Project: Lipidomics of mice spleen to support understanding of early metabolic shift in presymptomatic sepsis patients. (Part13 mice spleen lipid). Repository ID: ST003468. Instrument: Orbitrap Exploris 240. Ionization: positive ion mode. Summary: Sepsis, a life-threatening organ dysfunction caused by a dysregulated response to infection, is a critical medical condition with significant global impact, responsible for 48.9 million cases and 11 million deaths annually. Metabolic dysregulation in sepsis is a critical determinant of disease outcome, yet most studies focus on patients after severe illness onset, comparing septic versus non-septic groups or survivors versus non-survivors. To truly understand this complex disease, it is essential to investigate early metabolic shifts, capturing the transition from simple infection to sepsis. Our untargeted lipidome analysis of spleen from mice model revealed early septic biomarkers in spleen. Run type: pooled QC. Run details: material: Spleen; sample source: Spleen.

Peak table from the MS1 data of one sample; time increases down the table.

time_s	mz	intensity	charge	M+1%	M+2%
887	1308.384	4.9e5	1	117	-
889	1150.325	3.4e5	-	-	-
889	1234.322	3.2e5	1	108	-
890	1212.292	8.3e5	1	27	-
890	688.639	4.0e5	1	71	-
891	1325.322	4.0e6	-	-	-
891	1368.183	2.2e6	1	113	-
891	1304.428	2.2e6	1	95	92
891	1290.420	2.1e6	1	108	102
891	1425.247	1.8e6	1	92	64
891	1424.245	1.2e6	-	-	-
891	1249.236	9.3e5	1	93	103
891	1303.420	8.0e5	-	-	-
891	1263.198	7.7e5	1	106	77
891	1159.184	7.4e5	1	94	99
891	1328.319	7.3e5	-	-	-
891	1284.324	7.2e5	1	87	40
891	203.086	6.5e5	-	-	-
891	634.650	6.2e5	-	-	-
891	1186.309	5.2e5	-	-	-
891	1310.305	5.1e5	-	-	-
891	1289.406	4.8e5	-	-	-
891	202.078	3.5e6	1	9	-
891	1430.348	7.5e5	1	93	56
891	1263.545	7.3e5	1	95	64
891	1294.284	5.2e5	-	-	-
891	996.308	4.0e5	-	-	-
891	1428.349	3.9e5	1	122	-
891	906.261	3.3e5	-	-	-
892	1458.232	3.7e6	1	124	-
892	359.028	5.7e5	-	-	-
892	997.311	4.3e5	1	91	58
892	355.070	3.7e5	-	-	-
893	1354.245	3.8e5	-	-	-
893	1279.333	3.5e6	1	102	85
893	1278.332	2.6e6	-	-	-
893	1334.395	1.1e6	1	113	-
893	1036.341	8.6e5	1	98	83
893	1204.347	3.5e5	1	108	-
894	1416.375	4.4e5	1	55	-
895	723.734	2.3e6	1	50	15
895	632.634	2.3e6	1	47	-
895	688.601	6.9e5	1	56	-
895	709.720	4.1e5	1	62	-
895	918.300	3.4e5	-	-	-
896	964.338	3.0e6	1	89	80
896	919.298	3.4e5	1	71	-
897	744.654	2.6e6	1	45	14
897	788.678	5.1e5	1	61	-
897	758.670	2.8e6	1	51	13
897	1364.279	2.4e6	1	117	-
897	738.550	1.4e6	1	34	15
897	732.617	1.3e6	1	42	15
897	800.717	6.6e5	1	50	18
897	786.701	5.0e5	1	62	-
897	684.614	4.8e5	-	-	-
897	753.546	3.5e5	1	64	-
898	1146.327	1.5e6	1	114	-
898	812.655	4.4e6	1	61	18
898	818.615	1.0e6	1	28	-
898	1455.330	9.5e5	-	-	-
898	840.687	8.9e5	-	-	-
898	1339.303	5.0e5	1	114	-
898	816.603	4.9e5	-	-	-
898	1338.303	3.5e5	-	-	-
898	794.619	3.5e5	-	-	-
899	1398.266	2.2e6	1	128	-
899	833.584	1.5e6	1	58	-
900	1447.401	6.4e5	-	-	-
900	1274.429	4.8e5	1	122	-
903	953.263	3.7e5	2	184	-
903	1456.329	1.2e6	1	77	45
903	1040.282	1.2e6	1	92	82
903	1404.261	6.5e5	1	52	23
903	1139.447	5.8e5	1	90	53
903	1138.443	4.7e5	-	-	-
904	652.661	9.9e5	1	52	-
904	674.643	3.3e5	-	-	-
905	1339.308	1.3e6	-	-	-
905	1364.435	1.3e6	1	117	-
905	1378.447	1.2e6	1	119	107
905	1454.329	7.3e5	-	-	-
905	1337.202	6.3e5	1	107	-
905	1296.352	6.1e5	1	113	-
905	804.236	4.3e5	2	137	-
905	299.062	3.9e5	-	-	-
905	806.734	3.6e5	-	-	-
905	355.070	3.5e5	-	-	-
905	359.029	3.4e5	-	-	-
905	833.584	4.6e6	1	62	25
905	840.686	3.9e6	1	63	21
905	795.629	3.3e6	1	67	21
905	1377.443	4.5e5	-	-	-
905	838.671	4.0e5	1	77	-
905	1459.328	3.5e5	-	-	-
906	854.703	4.5e6	1	60	19
906	920.311	5.7e5	1	80	53
906	1394.369	3.2e5	1	118	-
907	1341.300	9.2e5	1	74	41
907	1352.346	1.4e6	1	132	-
907	1408.415	4.6e5	1	138	-
908	664.661	3.2e5	1	39	-
909	1248.250	1.7e6	1	108	-
910	1491.008	8.8e5	1	89	-
910	1112.360	6.5e5	1	58	42
911	1440.991	1.5e6	1	82	42
911	1110.360	5.7e5	1	101	-
911	1490.319	4.8e5	-	-	-
911	1445.945	3.4e5	1	88	47
912	990.774	1.0e6	2	127	-
912	990.273	5.0e5	-	-	-
913	1292.385	3.6e6	-	-	-
913	1039.358	1.9e6	1	84	51
913	1038.357	1.7e6	-	-	-
913	1471.960	1.1e6	1	105	50
913	1449.980	8.1e5	1	79	44
913	1348.449	3.9e5	1	116	-
913	675.592	3.7e5	1	45	-
915	841.246	1.3e6	2	154	-
915	1356.310	4.0e5	-	-	-
917	1452.463	1.1e6	1	128	-
917	1438.456	8.7e5	1	108	-
917	1493.022	8.1e5	1	77	38
917	1451.457	5.7e5	-	-	-
917	1489.319	4.6e5	-	-	-
917	1411.250	3.3e5	1	120	-
917	1433.359	3.3e5	1	82	57
918	1212.465	5.6e5	1	108	-
918	1491.316	4.3e5	1	64	42
918	1189.284	3.5e5	1	102	61
919	1116.300	6.0e5	1	68	46
919	1114.300	5.3e5	1	101	-
919	712.645	4.4e5	1	45	-
920	1426.370	7.9e5	1	139	-
920	1483.433	3.3e5	-	-	-
921	1027.283	5.5e5	2	179	-
925	1443.007	7.0e5	1	88	40
926	1129.317	3.6e6	1	96	67
926	878.256	3.6e6	2	166	-
926	1128.316	3.1e6	-	-	-
926	1366.404	1.9e6	1	129	-
926	1184.378	4.9e5	1	118	-
927	1473.976	8.3e5	1	89	43
927	1451.996	3.7e5	1	83	40
928	1469.022	3.4e6	1	91	43
928	1113.376	1.2e6	1	80	57
928	1112.376	1.1e6	-	-	-
928	756.702	5.3e5	1	56	17
929	1495.037	8.3e5	1	76	38
929	623.002	4.3e5	2	89	-
929	1489.329	3.7e5	-	-	-
929	816.708	3.6e5	1	60	23
930	1064.292	5.2e5	2	192	-
932	1230.421	3.4e6	1	119	-
932	1286.484	3.8e5	1	128	-
933	1190.315	3.5e5	1	67	35
934	961.818	5.3e5	1	61	24
934	481.413	4.1e5	2	71	-
935	868.739	5.9e5	1	63	29
936	1441.423	1.5e6	1	116	96
936	1440.422	1.0e6	-	-	-
938	894.755	8.8e5	1	65	24
938	1101.803	7.9e5	2	150	-
938	899.711	4.6e5	1	65	20
938	915.685	3.3e5	1	65	29
938	1101.303	3.6e5	-	-	-
939	1202.334	2.1e6	1	119	-
939	1258.397	3.8e5	1	115	-
940	1471.037	1.3e6	1	83	43
941	936.781	2.3e6	1	70	24
941	901.648	9.3e5	1	66	28
941	1186.394	5.4e5	1	111	-
942	885.674	1.9e6	1	68	23
942	908.749	1.2e6	1	68	20
942	922.766	1.2e6	1	72	24
942	1497.053	3.6e5	1	84	40
943	740.676	4.5e5	1	57	14
943	766.692	3.5e5	1	44	-
944	1304.439	2.5e6	1	122	-
945	1361.503	4.9e5	1	92	79
945	792.708	7.8e5	1	51	17
946	1138.811	6.6e5	2	150	-
946	797.663	4.4e5	1	51	-
947	818.724	1.3e6	1	56	23
947	823.679	6.9e5	1	54	19
947	839.657	4.0e5	1	54	23
947	874.785	4.9e5	1	63	23
947	920.771	3.9e5	1	65	-
949	637.017	3.6e5	2	84	-
949	844.739	2.2e6	1	63	23
949	849.695	1.2e6	1	59	17
950	900.801	8.3e5	1	55	18
950	865.669	7.2e5	1	62	24
950	886.787	4.5e5	1	59	23
951	875.710	1.8e6	1	60	18
951	870.755	3.8e6	1	59	25
951	1276.354	1.5e6	1	127	-
951	891.684	1.2e6	1	59	26
951	912.802	6.8e5	1	56	23
951	1333.416	4.2e5	1	109	81
